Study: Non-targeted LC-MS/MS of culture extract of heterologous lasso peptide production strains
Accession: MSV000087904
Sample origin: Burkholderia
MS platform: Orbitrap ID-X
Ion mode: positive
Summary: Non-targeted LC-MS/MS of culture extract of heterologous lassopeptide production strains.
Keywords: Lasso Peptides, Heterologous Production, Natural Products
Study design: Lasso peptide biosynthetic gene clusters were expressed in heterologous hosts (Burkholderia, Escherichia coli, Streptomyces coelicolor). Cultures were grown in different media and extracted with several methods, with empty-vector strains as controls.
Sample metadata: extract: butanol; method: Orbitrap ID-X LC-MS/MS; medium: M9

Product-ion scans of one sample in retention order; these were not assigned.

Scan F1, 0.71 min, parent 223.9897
mz:85.014 int:5; mz:86.993 int:5; mz:98.060 int:5; mz:103.024 int:12; mz:105.003 int:7; mz:116.989 int:7; mz:127.024 int:6; mz:134.999 int:75; mz:144.983 int:5; mz:145.035 int:59; mz:153.009 int:36; mz:154.907 int:10; mz:155.019 int:15; mz:162.994 int:78; mz:163.045 int:13; mz:173.030 int:100; mz:182.902 int:12; mz:190.989 int:87; mz:191.040 int:10; mz:200.974 int:5; mz:201.024 int:14; mz:218.984 int:78.

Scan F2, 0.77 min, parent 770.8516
mz:90.977 int:19; mz:122.924 int:3; mz:158.964 int:33; mz:226.952 int:100; mz:350.835 int:5; mz:362.926 int:23; mz:418.824 int:3; mz:430.914 int:17; mz:504.741 int:4.

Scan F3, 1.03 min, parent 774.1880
mz:86.002 int:4; mz:93.071 int:4; mz:310.045 int:8; mz:319.885 int:10; mz:414.110 int:14; mz:427.112 int:16; mz:444.141 int:16; mz:457.128 int:100; mz:467.029 int:9; mz:518.144 int:22; mz:676.209 int:17; mz:693.445 int:10.

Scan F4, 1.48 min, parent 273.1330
mz:123.070 int:6; mz:123.079 int:11; mz:138.067 int:16; mz:181.860 int:6; mz:273.135 int:100.

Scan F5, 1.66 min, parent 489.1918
mz:81.045 int:3; mz:85.065 int:3; mz:115.022 int:4; mz:122.072 int:100; mz:167.094 int:4; mz:189.068 int:3; mz:221.040 int:16; mz:471.186 int:10; mz:489.197 int:8.

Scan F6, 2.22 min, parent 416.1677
mz:77.008 int:4; mz:122.072 int:10; mz:125.159 int:4; mz:138.056 int:14; mz:139.099 int:5; mz:152.072 int:17; mz:153.080 int:100; mz:165.067 int:26; mz:168.033 int:4; mz:208.097 int:6; mz:416.170 int:22.

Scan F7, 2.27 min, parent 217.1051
mz:70.065 int:12; mz:84.080 int:12; mz:86.096 int:7; mz:87.054 int:6; mz:88.075 int:10; mz:98.096 int:11; mz:116.070 int:9; mz:192.204 int:7; mz:217.105 int:100.

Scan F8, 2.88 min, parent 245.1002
mz:55.935 int:4; mz:70.065 int:100; mz:98.061 int:26; mz:120.082 int:86; mz:154.075 int:18; mz:170.914 int:5; mz:181.097 int:5; mz:232.269 int:4.

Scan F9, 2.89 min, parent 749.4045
mz:84.080 int:5; mz:86.060 int:7; mz:134.060 int:9; mz:138.822 int:9; mz:152.984 int:8; mz:167.119 int:10; mz:185.130 int:13; mz:247.177 int:12; mz:334.213 int:19; mz:355.170 int:11; mz:371.454 int:11; mz:465.236 int:14; mz:659.341 int:25; mz:677.352 int:100; mz:749.413 int:35.

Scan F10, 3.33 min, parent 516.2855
mz:84.081 int:30; mz:132.084 int:100; mz:173.129 int:4; mz:226.120 int:10; mz:227.104 int:12; mz:245.169 int:8; mz:273.164 int:13; mz:401.224 int:16; mz:516.280 int:4.

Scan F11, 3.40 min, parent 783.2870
mz:89.107 int:11; mz:129.102 int:32; mz:217.202 int:8; mz:251.103 int:3; mz:265.118 int:11; mz:323.033 int:3; mz:341.043 int:6; mz:353.218 int:100; mz:413.064 int:6; mz:431.102 int:4; mz:515.215 int:5; mz:765.272 int:8; mz:783.287 int:12.

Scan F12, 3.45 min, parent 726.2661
mz:84.082 int:17; mz:89.103 int:9; mz:89.109 int:24; mz:97.917 int:6; mz:129.104 int:40; mz:163.136 int:5; mz:179.805 int:5; mz:217.204 int:6; mz:226.892 int:4; mz:265.124 int:15; mz:284.026 int:10; mz:304.870 int:5; mz:342.036 int:5; mz:353.225 int:100; mz:536.818 int:5; mz:726.271 int:5.

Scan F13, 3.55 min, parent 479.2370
mz:70.065 int:6; mz:135.135 int:5; mz:136.899 int:6; mz:278.136 int:10; mz:291.093 int:5; mz:295.142 int:21; mz:296.151 int:6; mz:297.158 int:9; mz:356.975 int:7; mz:387.190 int:57; mz:398.310 int:5; mz:463.569 int:6; mz:479.238 int:100.

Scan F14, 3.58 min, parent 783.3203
mz:94.041 int:3; mz:135.978 int:6; mz:150.054 int:11; mz:152.070 int:14; mz:166.158 int:7; mz:168.067 int:7; mz:170.049 int:7; mz:281.114 int:14; mz:299.125 int:100; mz:353.222 int:11; mz:431.102 int:19; mz:487.221 int:20.

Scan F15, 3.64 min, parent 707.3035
mz:150.058 int:14; mz:152.074 int:4; mz:205.102 int:8; mz:223.073 int:4; mz:223.086 int:9; mz:223.113 int:100; mz:487.231 int:11.

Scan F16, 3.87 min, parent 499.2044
mz:257.078 int:4; mz:258.062 int:4; mz:258.123 int:5; mz:276.133 int:5; mz:325.142 int:10; mz:348.191 int:4; mz:392.182 int:24; mz:410.192 int:100.

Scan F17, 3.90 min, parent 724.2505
mz:84.082 int:31; mz:89.109 int:23; mz:115.088 int:4; mz:129.104 int:46; mz:217.207 int:16; mz:265.123 int:10; mz:312.833 int:5; mz:322.008 int:7; mz:353.225 int:100; mz:354.031 int:6; mz:437.108 int:7; mz:439.783 int:5; mz:483.107 int:4; mz:706.254 int:11; mz:724.253 int:7.

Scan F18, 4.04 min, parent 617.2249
mz:84.081 int:55; mz:90.066 int:5; mz:96.876 int:5; mz:125.045 int:4; mz:128.071 int:9; mz:292.063 int:6; mz:293.058 int:16; mz:308.095 int:9; mz:309.124 int:5; mz:310.111 int:16; mz:327.137 int:78; mz:335.106 int:39; mz:353.117 int:59; mz:397.272 int:4; mz:436.192 int:31; mz:446.173 int:5; mz:481.214 int:100; mz:486.216 int:7; mz:515.134 int:5.

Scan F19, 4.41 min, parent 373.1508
mz:127.036 int:4; mz:183.063 int:45; mz:213.073 int:80; mz:269.100 int:100; mz:373.147 int:92.

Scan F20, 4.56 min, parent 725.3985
mz:110.073 int:15; mz:116.072 int:9; mz:150.057 int:5; mz:183.153 int:28; mz:211.148 int:20; mz:214.101 int:27; mz:223.160 int:12; mz:232.112 int:15; mz:241.113 int:10; mz:251.155 int:11; mz:259.124 int:43; mz:270.093 int:19; mz:287.120 int:15; mz:326.215 int:9; mz:327.185 int:6; mz:355.182 int:6; mz:372.210 int:64; mz:382.195 int:7; mz:383.179 int:9; mz:400.206 int:100; mz:576.355 int:5; mz:610.344 int:8.

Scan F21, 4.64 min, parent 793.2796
mz:119.847 int:6; mz:123.954 int:6; mz:134.821 int:6; mz:161.876 int:7; mz:170.109 int:8; mz:184.996 int:7; mz:338.078 int:69; mz:356.089 int:13; mz:400.080 int:42; mz:443.085 int:28; mz:484.147 int:45; mz:512.149 int:13; mz:555.094 int:12; mz:640.236 int:16; mz:707.200 int:9; mz:748.253 int:15; mz:750.264 int:12; mz:776.257 int:100; mz:793.281 int:25.

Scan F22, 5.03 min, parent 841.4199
mz:267.101 int:2; mz:288.093 int:6; mz:314.991 int:3; mz:355.171 int:5; mz:401.179 int:4; mz:435.238 int:10; mz:502.239 int:24; mz:548.320 int:19; mz:575.327 int:4; mz:593.339 int:11; mz:635.521 int:3; mz:660.389 int:5; mz:676.378 int:36; mz:704.373 int:20; mz:841.417 int:100.

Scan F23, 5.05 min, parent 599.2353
mz:84.081 int:100; mz:93.097 int:3; mz:129.103 int:14; mz:138.991 int:4; mz:152.035 int:13; mz:205.074 int:6; mz:222.101 int:4; mz:235.110 int:55; mz:245.095 int:6; mz:262.120 int:9; mz:265.121 int:14; mz:266.052 int:5; mz:304.168 int:5; mz:349.190 int:10; mz:350.199 int:12; mz:398.140 int:45; mz:416.150 int:41; mz:485.208 int:53; mz:486.216 int:9.

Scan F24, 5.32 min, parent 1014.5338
mz:183.149 int:10; mz:211.145 int:9; mz:213.124 int:29; mz:296.163 int:15; mz:313.190 int:7; mz:367.235 int:10; mz:377.219 int:9; mz:395.231 int:15; mz:478.268 int:17; mz:508.307 int:8; mz:542.268 int:13; mz:597.339 int:9; mz:655.353 int:20; mz:661.340 int:14; mz:689.334 int:11; mz:710.426 int:9; mz:738.419 int:21; mz:774.420 int:15; mz:802.419 int:69; mz:901.449 int:8; mz:950.539 int:9; mz:1014.535 int:100.

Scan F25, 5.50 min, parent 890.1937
mz:291.043 int:15; mz:325.951 int:13; mz:342.977 int:4; mz:426.051 int:31; mz:472.056 int:100.

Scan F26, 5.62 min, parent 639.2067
mz:84.081 int:14; mz:86.096 int:5; mz:255.111 int:4; mz:268.238 int:3; mz:283.108 int:4; mz:305.223 int:4; mz:470.909 int:3; mz:503.190 int:100; mz:639.203 int:19.

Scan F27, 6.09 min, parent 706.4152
mz:81.071 int:8; mz:86.098 int:84; mz:95.087 int:13; mz:143.120 int:16; mz:171.116 int:11; mz:173.131 int:11; mz:211.185 int:8; mz:239.180 int:9; mz:240.139 int:27; mz:258.150 int:8; mz:287.177 int:9; mz:315.173 int:9; mz:353.226 int:11; mz:400.264 int:8; mz:410.248 int:12; mz:428.259 int:18; mz:513.348 int:8; mz:523.334 int:12; mz:541.347 int:11; mz:563.516 int:9; mz:564.517 int:12; mz:565.521 int:100.

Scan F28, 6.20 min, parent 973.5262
mz:97.935 int:5; mz:107.978 int:6; mz:115.110 int:6; mz:160.868 int:10; mz:169.098 int:16; mz:208.135 int:9; mz:210.150 int:37; mz:217.141 int:9; mz:249.161 int:14; mz:293.187 int:30; mz:311.198 int:100; mz:344.216 int:10; mz:359.149 int:9; mz:378.204 int:20; mz:394.238 int:15; mz:401.019 int:11; mz:406.271 int:14; mz:424.283 int:37; mz:569.334 int:9; mz:569.586 int:11; mz:670.386 int:45; mz:780.326 int:11.

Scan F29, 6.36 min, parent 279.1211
mz:67.055 int:7; mz:83.939 int:5; mz:103.901 int:6; mz:141.125 int:6; mz:149.024 int:24; mz:201.048 int:14; mz:204.078 int:51; mz:219.059 int:100; mz:276.018 int:6; mz:279.124 int:55.

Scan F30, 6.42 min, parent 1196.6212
mz:136.075 int:15; mz:139.087 int:4; mz:169.097 int:10; mz:210.149 int:35; mz:249.160 int:16; mz:277.155 int:10; mz:293.186 int:25; mz:311.197 int:100; mz:348.155 int:9; mz:360.193 int:4; mz:378.204 int:7; mz:394.235 int:5; mz:406.272 int:7; mz:424.282 int:50; mz:461.236 int:6; mz:507.318 int:6; mz:550.251 int:10; mz:569.335 int:7; mz:587.345 int:38; mz:670.382 int:22; mz:688.393 int:8; mz:771.427 int:6.

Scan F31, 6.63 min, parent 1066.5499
mz:109.892 int:3; mz:120.081 int:6; mz:140.981 int:4; mz:151.004 int:5; mz:171.087 int:5; mz:176.038 int:15; mz:241.083 int:14; mz:277.084 int:7; mz:305.081 int:80; mz:390.171 int:19; mz:418.167 int:100; mz:513.241 int:8; mz:531.250 int:78; mz:644.334 int:28; mz:701.356 int:38; mz:792.160 int:7; mz:848.432 int:10.

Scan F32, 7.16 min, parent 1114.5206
mz:428.207 int:5; mz:443.229 int:84; mz:498.249 int:10; mz:558.270 int:33; mz:559.273 int:12; mz:578.298 int:5; mz:579.245 int:100.

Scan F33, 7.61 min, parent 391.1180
mz:91.054 int:4; mz:110.072 int:4; mz:145.076 int:3; mz:149.024 int:27; mz:193.053 int:40; mz:206.048 int:4; mz:209.048 int:4; mz:218.049 int:50; mz:220.065 int:46; mz:235.102 int:3; mz:236.060 int:15; mz:248.060 int:49; mz:264.054 int:6; mz:289.149 int:4; mz:291.066 int:87; mz:291.102 int:4; mz:292.050 int:78; mz:317.045 int:47; mz:335.056 int:100; mz:391.119 int:53.

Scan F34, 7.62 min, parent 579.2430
mz:129.052 int:5; mz:173.081 int:5; mz:277.070 int:15; mz:296.163 int:33; mz:343.174 int:9; mz:403.723 int:5; mz:417.059 int:6; mz:418.272 int:42; mz:451.206 int:7; mz:505.275 int:5; mz:579.245 int:100.

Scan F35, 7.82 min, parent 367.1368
mz:79.957 int:7; mz:179.072 int:6; mz:195.064 int:100; mz:281.103 int:63; mz:367.141 int:66.

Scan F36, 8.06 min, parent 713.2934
mz:121.066 int:8; mz:146.984 int:8; mz:223.210 int:5; mz:275.130 int:35; mz:293.142 int:26; mz:319.158 int:48; mz:337.169 int:66; mz:355.098 int:9; mz:373.109 int:7; mz:381.196 int:100; mz:389.926 int:5; mz:413.323 int:6; mz:417.134 int:14; mz:443.154 int:18; mz:713.304 int:54.

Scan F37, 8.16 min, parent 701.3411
mz:146.060 int:5; mz:320.229 int:5; mz:340.193 int:7; mz:342.211 int:30; mz:370.206 int:11; mz:526.129 int:5; mz:545.286 int:10; mz:623.314 int:5; mz:641.332 int:100.

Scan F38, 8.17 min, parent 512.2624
mz:72.082 int:4; mz:80.034 int:4; mz:89.060 int:13; mz:98.061 int:25; mz:106.137 int:4; mz:133.087 int:5; mz:154.088 int:11; mz:176.046 int:4; mz:186.083 int:5; mz:188.002 int:4; mz:208.135 int:9; mz:278.202 int:5; mz:327.203 int:4; mz:382.204 int:20; mz:412.255 int:8; mz:434.231 int:10; mz:452.246 int:100; mz:512.267 int:77.

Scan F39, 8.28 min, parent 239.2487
mz:55.934 int:11; mz:62.071 int:6; mz:89.060 int:15; mz:94.028 int:7; mz:163.154 int:5; mz:207.910 int:5; mz:219.802 int:5; mz:239.249 int:100.

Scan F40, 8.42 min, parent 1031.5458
mz:340.191 int:8; mz:434.233 int:4; mz:438.264 int:3; mz:452.243 int:33; mz:464.237 int:3; mz:482.253 int:40; mz:512.264 int:93; mz:542.275 int:100; mz:876.243 int:3.

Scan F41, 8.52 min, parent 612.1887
mz:83.085 int:4; mz:142.086 int:3; mz:159.058 int:8; mz:184.096 int:6; mz:236.058 int:5; mz:248.058 int:5; mz:261.126 int:27; mz:290.069 int:4; mz:291.076 int:7; mz:292.086 int:5; mz:344.815 int:3; mz:372.148 int:6; mz:390.161 int:3; mz:427.263 int:100; mz:496.137 int:5; mz:498.179 int:4; mz:552.164 int:25; mz:612.186 int:10.

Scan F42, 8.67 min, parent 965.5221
mz:104.904 int:3; mz:129.102 int:32; mz:131.947 int:5; mz:198.124 int:6; mz:226.119 int:27; mz:243.145 int:13; mz:264.155 int:6; mz:277.132 int:16; mz:278.116 int:9; mz:294.157 int:6; mz:295.142 int:21; mz:308.259 int:12; mz:364.166 int:7; mz:420.209 int:8; mz:604.113 int:5; mz:619.417 int:12; mz:841.505 int:100; mz:965.525 int:18.

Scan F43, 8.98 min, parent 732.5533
mz:83.087 int:7; mz:95.087 int:15; mz:97.103 int:7; mz:98.985 int:3; mz:109.103 int:6; mz:121.103 int:5; mz:135.118 int:5; mz:155.012 int:4; mz:251.241 int:4; mz:313.279 int:5; mz:325.280 int:8; mz:353.224 int:12; mz:437.228 int:4; mz:563.514 int:100; mz:594.542 int:7.

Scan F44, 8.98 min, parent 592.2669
mz:98.060 int:14; mz:154.087 int:4; mz:203.009 int:9; mz:208.134 int:7; mz:316.229 int:11; mz:324.196 int:4; mz:338.211 int:49; mz:346.158 int:6; mz:350.208 int:3; mz:394.236 int:6; mz:412.249 int:55; mz:416.199 int:29; mz:420.253 int:16; mz:438.264 int:16; mz:448.189 int:30; mz:482.253 int:9; mz:490.235 int:11; mz:496.248 int:7; mz:512.302 int:4; mz:518.230 int:31; mz:548.273 int:3; mz:592.268 int:100.

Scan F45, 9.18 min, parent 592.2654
mz:89.060 int:11; mz:96.046 int:4; mz:108.931 int:4; mz:149.024 int:50; mz:149.984 int:4; mz:167.035 int:5; mz:202.157 int:4; mz:212.032 int:4; mz:235.099 int:22; mz:293.290 int:4; mz:321.173 int:100; mz:394.238 int:9; mz:496.269 int:12; mz:516.125 int:4; mz:532.250 int:20; mz:592.272 int:22.

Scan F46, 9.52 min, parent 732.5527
mz:83.087 int:6; mz:87.045 int:3; mz:89.061 int:18; mz:95.087 int:14; mz:97.103 int:5; mz:109.103 int:9; mz:123.119 int:3; mz:133.088 int:10; mz:195.006 int:4; mz:591.547 int:100.

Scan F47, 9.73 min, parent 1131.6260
mz:152.125 int:3; mz:157.098 int:4; mz:185.093 int:7; mz:282.144 int:5; mz:290.880 int:4; mz:304.152 int:23; mz:305.157 int:6; mz:379.297 int:7; mz:401.205 int:100; mz:402.208 int:43; mz:415.713 int:4; mz:584.146 int:5.

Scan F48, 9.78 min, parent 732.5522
mz:83.087 int:6; mz:87.046 int:3; mz:89.055 int:4; mz:89.062 int:21; mz:95.088 int:11; mz:97.103 int:5; mz:109.104 int:7; mz:123.120 int:3; mz:133.089 int:15; mz:195.008 int:4; mz:547.345 int:4; mz:591.432 int:4; mz:591.550 int:100.

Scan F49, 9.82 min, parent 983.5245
mz:340.186 int:3; mz:342.203 int:6; mz:435.236 int:3; mz:544.267 int:8; mz:546.275 int:6; mz:845.472 int:15; mz:863.482 int:100; mz:923.503 int:37; mz:983.523 int:62.

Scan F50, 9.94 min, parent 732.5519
mz:83.087 int:5; mz:89.055 int:4; mz:89.062 int:24; mz:95.088 int:11; mz:97.103 int:5; mz:109.104 int:6; mz:123.120 int:3; mz:133.089 int:15; mz:547.347 int:5; mz:591.432 int:4; mz:591.550 int:100.

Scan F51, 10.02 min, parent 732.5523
mz:83.087 int:6; mz:87.045 int:3; mz:89.061 int:20; mz:95.087 int:14; mz:97.103 int:6; mz:109.103 int:9; mz:121.103 int:3; mz:133.088 int:13; mz:135.119 int:4; mz:177.115 int:3; mz:195.006 int:4; mz:547.345 int:4; mz:591.546 int:100.

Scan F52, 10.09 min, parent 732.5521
mz:83.087 int:5; mz:87.045 int:5; mz:89.061 int:28; mz:95.087 int:14; mz:97.103 int:4; mz:109.103 int:8; mz:123.119 int:3; mz:133.088 int:18; mz:135.119 int:3; mz:547.344 int:6; mz:591.546 int:100.

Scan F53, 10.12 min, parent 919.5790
mz:313.274 int:100; mz:325.274 int:33; mz:448.284 int:6; mz:454.293 int:7; mz:466.293 int:11.

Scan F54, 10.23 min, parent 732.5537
mz:83.087 int:5; mz:89.061 int:26; mz:95.087 int:15; mz:97.103 int:5; mz:109.103 int:8; mz:123.119 int:4; mz:133.088 int:15; mz:135.119 int:3; mz:177.115 int:3; mz:195.006 int:4; mz:547.342 int:4; mz:591.546 int:100.

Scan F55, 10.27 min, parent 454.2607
mz:81.069 int:3; mz:95.085 int:4; mz:98.060 int:6; mz:109.064 int:14; mz:128.107 int:3; mz:155.010 int:6; mz:187.112 int:4; mz:201.127 int:3; mz:239.143 int:4; mz:282.279 int:9; mz:297.185 int:16; mz:313.274 int:100; mz:394.238 int:5.

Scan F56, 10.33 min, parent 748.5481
mz:83.087 int:8; mz:87.045 int:4; mz:89.061 int:21; mz:95.087 int:13; mz:97.103 int:6; mz:109.103 int:8; mz:133.088 int:13; mz:135.119 int:4; mz:167.982 int:10; mz:185.993 int:3; mz:279.272 int:3; mz:329.275 int:4; mz:353.312 int:11; mz:427.231 int:7; mz:492.255 int:4; mz:607.542 int:100.

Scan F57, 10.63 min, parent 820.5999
mz:89.059 int:100; mz:117.091 int:4; mz:131.070 int:7; mz:133.085 int:88; mz:175.096 int:5; mz:177.112 int:23; mz:221.138 int:6; mz:265.164 int:4; mz:309.190 int:3; mz:635.384 int:31; mz:820.597 int:12.

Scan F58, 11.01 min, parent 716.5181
mz:83.087 int:3; mz:87.046 int:15; mz:89.055 int:16; mz:89.062 int:100; mz:95.088 int:6; mz:103.033 int:3; mz:103.041 int:21; mz:109.104 int:4; mz:121.104 int:4; mz:131.073 int:5; mz:133.076 int:9; mz:133.089 int:66; mz:135.120 int:4; mz:175.101 int:4; mz:177.116 int:16; mz:221.144 int:5; mz:327.210 int:3; mz:503.319 int:21; mz:517.298 int:4; mz:575.519 int:45.

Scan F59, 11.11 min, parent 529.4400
mz:87.044 int:3; mz:89.059 int:100; mz:90.063 int:30; mz:91.064 int:17; mz:133.085 int:47; mz:134.089 int:27; mz:135.090 int:19; mz:136.093 int:3; mz:177.112 int:7; mz:178.115 int:5; mz:179.116 int:4; mz:241.153 int:3; mz:327.202 int:4; mz:328.205 int:15; mz:329.207 int:35; mz:330.210 int:25.

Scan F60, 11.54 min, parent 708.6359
mz:87.045 int:5; mz:89.061 int:100; mz:117.093 int:4; mz:133.088 int:65; mz:177.116 int:12; mz:239.153 int:4; mz:283.181 int:6; mz:327.208 int:67; mz:383.148 int:3; mz:439.212 int:12; mz:495.275 int:31; mz:551.340 int:20; mz:607.403 int:15; mz:663.467 int:13; mz:708.642 int:12.

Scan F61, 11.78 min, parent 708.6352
mz:87.045 int:6; mz:89.061 int:88; mz:117.093 int:4; mz:133.088 int:60; mz:177.115 int:11; mz:239.152 int:4; mz:283.182 int:6; mz:327.207 int:57; mz:383.149 int:11; mz:387.197 int:4; mz:439.213 int:35; mz:495.276 int:100; mz:551.340 int:54; mz:607.404 int:46; mz:663.466 int:37; mz:708.643 int:13.

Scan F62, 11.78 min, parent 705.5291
mz:81.071 int:11; mz:83.087 int:7; mz:87.046 int:3; mz:89.061 int:16; mz:90.064 int:3; mz:95.087 int:14; mz:97.103 int:4; mz:109.103 int:7; mz:117.093 int:8; mz:123.119 int:3; mz:133.088 int:11; mz:134.091 int:4; mz:135.119 int:3; mz:173.157 int:6; mz:233.179 int:3; mz:563.516 int:8; mz:564.518 int:100.

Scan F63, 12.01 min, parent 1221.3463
mz:149.045 int:24; mz:223.063 int:9; mz:225.043 int:15; mz:268.978 int:15; mz:281.051 int:24; mz:285.010 int:48; mz:286.010 int:15; mz:299.062 int:47; mz:300.062 int:14; mz:301.060 int:10; mz:341.018 int:19; mz:355.069 int:100; mz:356.070 int:41; mz:357.067 int:32; mz:359.028 int:56; mz:360.028 int:22; mz:361.025 int:17; mz:371.101 int:24; mz:372.102 int:9; mz:429.088 int:28; mz:430.089 int:15; mz:431.087 int:14.
